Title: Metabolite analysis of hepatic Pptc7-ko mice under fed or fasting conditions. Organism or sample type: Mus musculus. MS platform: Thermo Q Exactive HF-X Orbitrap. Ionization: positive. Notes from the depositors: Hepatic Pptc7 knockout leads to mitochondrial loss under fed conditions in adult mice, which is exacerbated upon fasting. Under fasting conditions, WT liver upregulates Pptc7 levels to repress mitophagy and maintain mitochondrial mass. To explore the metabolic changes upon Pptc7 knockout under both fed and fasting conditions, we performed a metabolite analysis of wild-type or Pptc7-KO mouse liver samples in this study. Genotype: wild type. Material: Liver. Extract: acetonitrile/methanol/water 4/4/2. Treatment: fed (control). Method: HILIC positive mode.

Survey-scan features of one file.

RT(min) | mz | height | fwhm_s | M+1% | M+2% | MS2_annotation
0.03 | 136.0616 | 1.1e7 | 28 | - | - | C5H6N5+
0.03 | 104.9926 | 4.8e6 | 29 | - | - |
0.16 | 685.4344 | 4.1e6 | 28 | 46 | - |
0.34 | 105.0426 | 1.7e7 | 29 | - | - |
0.35 | 114.0663 | 5.9e6 | 30 | - | - |
0.44 | 124.0869 | 4.9e6 | 29 | - | - |
0.46 | 663.4527 | 4.1e7 | 4 | 47 | 12 | C42H64O4P+
0.46 | 637.3043 | 3.6e7 | 2 | - | - |
0.46 | 670.4666 | 2.1e7 | 2 | 44 | 11 |
0.46 | 653.4403 | 1.6e7 | 2 | 42 | - |
0.46 | 698.4977 | 1.0e7 | 2 | 43 | - |
0.46 | 269.2258 | 6.4e6 | 3 | 23 | - |
0.46 | 675.4217 | 6.2e6 | 2 | - | - |
0.46 | 371.1006 | 5.8e6 | 2 | - | - |
0.46 | 680.4788 | 4.9e6 | 4 | - | - |
0.46 | 429.3720 | 4.4e6 | 3 | - | - |
0.46 | 144.9819 | 4.1e6 | 29 | - | - |
0.47 | 232.1184 | 2.9e7 | 3 | 11 | 9 |
0.47 | 248.1133 | 7.8e6 | 2 | 11 | - |
0.47 | 264.0903 | 4.0e6 | 3 | - | - |
0.48 | 367.1502 | 4.0e7 | 2 | - | - |
0.48 | 216.1413 | 2.6e7 | 3 | 12 | - | C11H22NOS+
0.48 | 297.1955 | 1.4e7 | 2 | - | - |
0.48 | 392.2535 | 1.1e7 | 2 | - | - |
0.48 | 200.1641 | 6.3e6 | 2 | - | - |
0.48 | 435.2167 | 5.2e6 | 3 | - | - |
0.49 | 378.0501 | 9.2e6 | 2 | - | - |
0.49 | 218.1536 | 7.0e6 | 2 | - | - |
0.49 | 376.2588 | 4.5e9 | 3 | 23 | 3 | C21H34N3O3+
0.49 | 393.2850 | 1.6e9 | 4 | 23 | 3 |
0.49 | 398.2404 | 6.0e8 | 3 | 22 | 3 |
0.49 | 773.4921 | 2.1e8 | 4 | 46 | 15 |
0.49 | 414.2144 | 2.0e8 | 4 | - | - |
0.49 | 768.5367 | 1.7e8 | 3 | 47 | 12 |
0.49 | 751.5101 | 1.6e8 | 3 | 50 | 14 |
0.49 | 789.4656 | 2.9e7 | 3 | 46 | 12 |
0.49 | 407.3007 | 2.1e7 | 4 | 28 | - |
0.49 | 239.1174 | 1.4e7 | 2 | 11 | - |
0.49 | 376.7320 | 7.3e6 | 3 | 26 | - |
0.49 | 489.3168 | 7.0e6 | 4 | 38 | - |
0.49 | 375.7800 | 6.6e6 | 3 | - | - |
0.49 | 323.0876 | 5.9e6 | 3 | - | - |
0.49 | 291.1926 | 4.8e6 | 3 | - | - |
0.50 | 338.3409 | 8.8e7 | 2 | 23 | - |
0.50 | 421.3162 | 2.7e7 | 6 | 28 | - |
0.50 | 434.3113 | 1.6e7 | 4 | - | - |
0.50 | 284.2941 | 1.4e7 | 3 | - | - |
0.50 | 291.9760 | 9.5e6 | 2 | - | - |
0.50 | 485.2891 | 8.0e6 | 3 | - | - |
0.50 | 283.0564 | 7.7e6 | 2 | - | - |
0.50 | 446.2792 | 7.2e6 | 3 | - | - |
0.50 | 447.2858 | 5.6e6 | 2 | - | - |
0.50 | 354.3355 | 5.3e6 | 2 | - | - |
0.50 | 463.3267 | 4.9e6 | 4 | - | - |
0.51 | 256.2629 | 6.5e7 | 2 | - | - |
0.51 | 336.3252 | 2.4e7 | 2 | 24 | - | C22H41NO [M+H]+
0.51 | 352.3203 | 1.9e7 | 2 | 17 | - |
0.51 | 291.2160 | 1.3e7 | 2 | - | - |
0.51 | 313.1979 | 9.1e6 | 2 | - | - |
0.51 | 308.2422 | 7.9e6 | 2 | - | - |
0.51 | 385.2910 | 5.5e6 | 2 | - | - |
0.52 | 242.1534 | 1.6e8 | 2 | 19 | - | C16H20NO+
0.52 | 812.4445 | 1.4e7 | 3 | 45 | - |
0.52 | 438.3780 | 7.4e6 | 2 | - | - |
0.52 | 443.3332 | 4.5e6 | 2 | - | - |
0.52 | 452.3944 | 4.4e6 | 3 | - | - |
0.53 | 415.2106 | 1.8e9 | 3 | 27 | 5 |
0.53 | 432.2370 | 4.9e8 | 3 | 26 | 4 |
0.53 | 119.0855 | 3.2e8 | 3 | 9 | - |
0.53 | 437.1924 | 1.9e8 | 3 | 27 | 5 |
0.53 | 135.0802 | 9.5e7 | 3 | 10 | - | C9H11O+
0.53 | 281.1377 | 9.5e7 | 3 | 16 | 2 | C15H21O5+
0.53 | 453.1663 | 9.4e7 | 3 | 26 | 7 |
0.53 | 531.2731 | 8.6e7 | 2 | - | - |
0.53 | 846.4405 | 8.1e7 | 3 | 54 | 16 |
0.53 | 91.0546 | 2.6e7 | 3 | - | - |
0.53 | 107.0857 | 2.2e7 | 3 | 9 | - | C8H11+
0.53 | 397.2000 | 2.2e7 | 3 | - | - | C24H29O5+
0.53 | 851.3960 | 1.9e7 | 3 | 57 | 16 |
0.53 | 556.3047 | 1.8e7 | 2 | 46 | - |
0.53 | 295.1170 | 1.6e7 | 3 | 14 | - |
0.53 | 424.3623 | 1.1e7 | 2 | - | - |
0.53 | 133.0645 | 1.1e7 | 3 | - | - |
0.53 | 118.0652 | 9.4e6 | 3 | - | - |
0.53 | 132.0806 | 9.2e6 | 3 | - | - |
0.53 | 263.1272 | 7.9e6 | 3 | - | - |
0.53 | 176.1066 | 7.4e6 | 3 | - | - |
0.53 | 429.3175 | 6.5e6 | 2 | 32 | - |
0.53 | 533.2794 | 6.3e6 | 2 | - | - |
0.53 | 104.0623 | 5.9e6 | 3 | - | - |
0.53 | 548.2998 | 4.9e6 | 4 | 38 | - |
0.53 | 117.0699 | 4.6e6 | 3 | - | - |
0.53 | 202.1222 | 4.5e6 | 4 | - | - |
0.54 | 212.0194 | 6.6e7 | 3 | 10 | 10 |
0.54 | 130.0650 | 2.9e7 | 2 | 9 | - |
0.54 | 476.2628 | 7.4e6 | 2 | - | - |
0.54 | 352.3063 | 7.1e6 | 3 | - | - |
0.54 | 459.2363 | 5.8e6 | 2 | - | - |
0.54 | 460.2682 | 5.5e6 | 4 | - | - |
0.54 | 446.2523 | 5.2e6 | 4 | - | - |
0.54 | 194.0089 | 4.5e6 | 5 | - | - |
0.54 | 867.3695 | 4.4e6 | 3 | 46 | - |
0.54 | 473.2632 | 4.3e6 | 4 | - | - |
0.54 | 350.3049 | 4.1e6 | 4 | - | - |
0.54 | 207.1587 | 2.2e8 | 2 | 12 | - | C10H23O4+
0.54 | 224.1851 | 8.0e7 | 2 | 12 | - | C10H22O4 [M+NH4]+
0.54 | 229.1406 | 6.0e7 | 2 | 11 | - |
0.54 | 151.0962 | 2.3e7 | 2 | - | - | C6H15O4+
0.54 | 387.1792 | 2.1e7 | 2 | 22 | - |
0.54 | 468.3886 | 1.5e7 | 2 | - | - |
0.54 | 404.2059 | 9.6e6 | 2 | - | - |
0.54 | 245.1145 | 9.1e6 | 2 | - | - |
0.54 | 482.4036 | 8.7e6 | 2 | 24 | - |
0.54 | 130.0861 | 7.1e6 | 2 | - | - |
0.54 | 133.0858 | 7.0e6 | 3 | - | - |
0.54 | 89.0601 | 6.2e6 | 2 | - | - |
0.55 | 387.1923 | 8.5e6 | 2 | - | - |
0.55 | 138.0911 | 8.2e6 | 2 | - | - |
0.56 | 251.1848 | 5.5e7 | 2 | 13 | - | C12H27O5+
0.56 | 273.1666 | 2.5e7 | 2 | - | - |
0.56 | 268.2113 | 2.3e7 | 2 | - | - | C12H26O5 [M+NH4]+
0.56 | 512.4149 | 1.3e7 | 2 | - | - |
0.56 | 309.2264 | 1.1e7 | 2 | - | - | C15H33O6+
0.56 | 331.2082 | 1.0e7 | 2 | - | - |
0.56 | 526.4303 | 8.0e6 | 2 | - | - |
0.56 | 228.1954 | 5.4e6 | 3 | - | - |
0.56 | 449.3472 | 4.2e6 | 7 | - | - |
0.57 | 570.4565 | 6.1e6 | 2 | - | - |
0.57 | 556.4410 | 6.0e6 | 2 | - | - |
0.58 | 257.2218 | 3.7e7 | 2 | 14 | - | C14H29N2O2+
0.58 | 114.0915 | 1.8e7 | 2 | - | - |
0.58 | 240.1953 | 9.8e6 | 2 | - | - |
0.58 | 496.2704 | 9.5e6 | 2 | 29 | - |
0.58 | 506.2742 | 8.0e6 | 2 | - | - |
0.58 | 285.2530 | 7.3e6 | 2 | - | - |
0.58 | 243.2062 | 4.3e6 | 2 | - | - |
0.59 | 480.2769 | 4.9e7 | 3 | 25 | - |
0.59 | 464.2823 | 1.4e7 | 2 | 34 | 4 |
0.59 | 560.3267 | 1.4e7 | 4 | 28 | - |
0.59 | 272.2578 | 9.7e6 | 3 | - | - |
0.59 | 472.2743 | 8.3e6 | 4 | - | - |
0.59 | 531.3081 | 4.7e6 | 2 | 31 | - |
0.59 | 428.2481 | 4.6e6 | 4 | 31 | - |
0.60 | 344.2271 | 3.2e7 | 4 | 14 | - | C14H30O8 [M+NH4]+
0.60 | 388.2531 | 2.9e7 | 4 | 18 | 3 | C16H34O9 [M+NH4]+
0.60 | 764.5209 | 2.8e7 | 12 | 45 | - | PE 38:6, C43H74NO8P [M+H]+
0.60 | 462.2662 | 2.7e7 | 3 | 29 | - |
0.60 | 533.3246 | 2.6e7 | 3 | 29 | - |
0.60 | 432.2794 | 2.4e7 | 4 | 20 | - | C18H42NO10+
0.60 | 300.2010 | 2.4e7 | 4 | 12 | - | C12H26O7 [M+NH4]+
0.60 | 498.2875 | 2.1e7 | 3 | 29 | - |
0.60 | 476.3055 | 2.1e7 | 4 | 22 | 4 |
0.60 | 516.2996 | 2.0e7 | 3 | 28 | - |
0.60 | 648.3787 | 1.8e7 | 4 | 29 | - |
0.60 | 283.1745 | 1.7e7 | 4 | 15 | - |
0.60 | 604.3527 | 1.6e7 | 4 | 28 | - |
0.60 | 692.4049 | 1.6e7 | 4 | 32 | - | C30H62NO16+
0.60 | 520.3317 | 1.6e7 | 4 | 26 | 5 |
0.60 | 538.2801 | 9.4e6 | 4 | 27 | - |
0.60 | 327.2005 | 9.2e6 | 4 | 14 | - |
0.60 | 565.2820 | 7.1e6 | 4 | 23 | - |
0.60 | 792.5513 | 6.5e6 | 9 | 49 | 18 |
0.60 | 256.1748 | 5.5e6 | 5 | - | - |
0.60 | 521.2558 | 5.3e6 | 4 | 25 | - |
0.60 | 453.2080 | 5.3e6 | 4 | 16 | - |
0.60 | 371.2267 | 4.8e6 | 3 | 17 | - |
0.60 | 497.2348 | 4.6e6 | 3 | - | - |
0.60 | 239.1484 | 1.7e7 | 5 | 11 | - |
0.60 | 437.2346 | 1.4e7 | 3 | 22 | - |
0.60 | 564.3578 | 1.2e7 | 4 | 29 | 6 | C24H54NO13+
0.60 | 736.4310 | 1.2e7 | 4 | 35 | 16 |
0.60 | 481.2608 | 1.1e7 | 3 | 21 | - |
0.60 | 608.3839 | 8.9e6 | 4 | 27 | - |
0.60 | 525.2871 | 8.8e6 | 3 | 29 | - |
0.60 | 780.4569 | 8.4e6 | 4 | 40 | 14 |
0.60 | 569.3131 | 7.4e6 | 3 | 25 | - |
0.60 | 609.3080 | 7.1e6 | 4 | 27 | 8 |
0.60 | 653.3342 | 6.9e6 | 4 | 31 | 9 |
0.60 | 652.4103 | 6.8e6 | 4 | 34 | 8 |
0.60 | 365.1563 | 5.9e6 | 4 | 17 | - |
0.60 | 697.3603 | 5.9e6 | 4 | 39 | 10 |
0.60 | 613.3391 | 5.5e6 | 3 | 30 | - |
0.60 | 409.1825 | 5.1e6 | 4 | - | - |
0.60 | 443.2714 | 5.0e6 | 4 | 42 | - |
0.60 | 868.5090 | 4.2e6 | 4 | 42 | 13 |
0.60 | 477.2298 | 3.9e6 | 4 | 22 | - |
0.61 | 349.1824 | 2.2e7 | 4 | 16 | - |
0.61 | 393.2085 | 1.7e7 | 3 | 17 | - |
0.61 | 824.4834 | 5.8e6 | 3 | 38 | 15 |
0.61 | 696.4362 | 4.8e6 | 4 | 36 | - |
0.61 | 741.3864 | 4.8e6 | 4 | 37 | - |
0.61 | 421.2583 | 4.5e6 | 5 | 50 | - |
0.62 | 305.1563 | 2.9e7 | 4 | 12 | 2 |
0.62 | 261.1303 | 2.3e7 | 5 | 12 | - |
0.62 | 321.1301 | 1.2e7 | 5 | 15 | - |
0.62 | 195.1223 | 1.2e7 | 6 | 9 | - |
0.62 | 584.3552 | 4.6e6 | 3 | 51 | - |
0.62 | 628.3814 | 4.2e6 | 3 | 66 | - |
0.63 | 437.1925 | 3.4e7 | 5 | 25 | - |
0.63 | 768.5525 | 1.0e7 | 13 | 47 | - |
